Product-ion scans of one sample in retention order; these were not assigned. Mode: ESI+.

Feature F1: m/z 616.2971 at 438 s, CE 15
strong (>30%): 616.297
medium (5-30%): 549.756 554.749 576.760 585.252 585.760 586.420 593.760 593.773 594.268 594.280 594.778 607.293 607.793

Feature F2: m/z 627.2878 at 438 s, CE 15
strong (>30%): 627.286
medium (5-30%): 252.136 573.717 582.230 595.750 596.252 604.755 604.770 605.249 612.257 612.282 612.787 618.779 619.784

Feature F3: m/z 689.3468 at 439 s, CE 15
strong (>30%): 110.072 226.120 246.140 324.678 521.602 542.212 617.318 622.990 667.830 668.327 672.162 678.315 680.096 689.351

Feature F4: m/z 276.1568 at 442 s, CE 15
strong (>30%): 201.046
medium (5-30%): 154.080 157.107 171.033 178.077 183.037 189.069 202.046 207.083 219.079 235.074 237.091 263.070 265.082

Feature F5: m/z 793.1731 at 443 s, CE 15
strong (>30%): 129.104 316.111 663.579 677.335 699.622 699.984 713.134 742.111 763.330 766.381 770.380 775.032 791.084 791.648

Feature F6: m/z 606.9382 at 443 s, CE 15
strong (>30%): 112.086 115.088 126.058 129.103 169.136 193.096 316.699 458.689 500.247 503.788 558.967 584.050 593.573 602.327

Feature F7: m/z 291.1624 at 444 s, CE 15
strong (>30%): 109.027 113.968 120.995 144.080 154.021 154.127 190.073 190.139 198.089 207.098 235.077 253.890 256.934 287.817

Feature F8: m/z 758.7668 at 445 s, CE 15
strong (>30%): 129.102 169.098 189.088 245.077 316.113
medium (5-30%): 112.038 133.060 159.077 227.070 288.118 301.148 387.151 717.719 745.375

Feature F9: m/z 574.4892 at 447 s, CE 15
strong (>30%): 110.072 129.101 357.188 460.543 481.258 482.188 482.266 517.474 546.575 562.257 562.267 562.763
medium (5-30%): 136.077 247.106

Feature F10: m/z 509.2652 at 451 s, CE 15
strong (>30%): 120.080 129.103 136.076 173.052 177.086 297.683 341.022 385.166 388.717 430.733 433.318 460.741 470.987 502.271

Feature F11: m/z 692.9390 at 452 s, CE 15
strong (>30%): 129.102 635.722 638.724 654.719
medium (5-30%): 130.107 226.120 593.056 608.922 619.325 642.351 655.735 658.544 661.736 671.356

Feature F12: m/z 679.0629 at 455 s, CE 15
strong (>30%): 129.102 655.544 655.739 655.942 656.140
medium (5-30%): 185.092 213.086 226.116 240.134 635.322 635.523 656.349 661.540 679.059

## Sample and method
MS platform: Waters SYNAPT G2-S
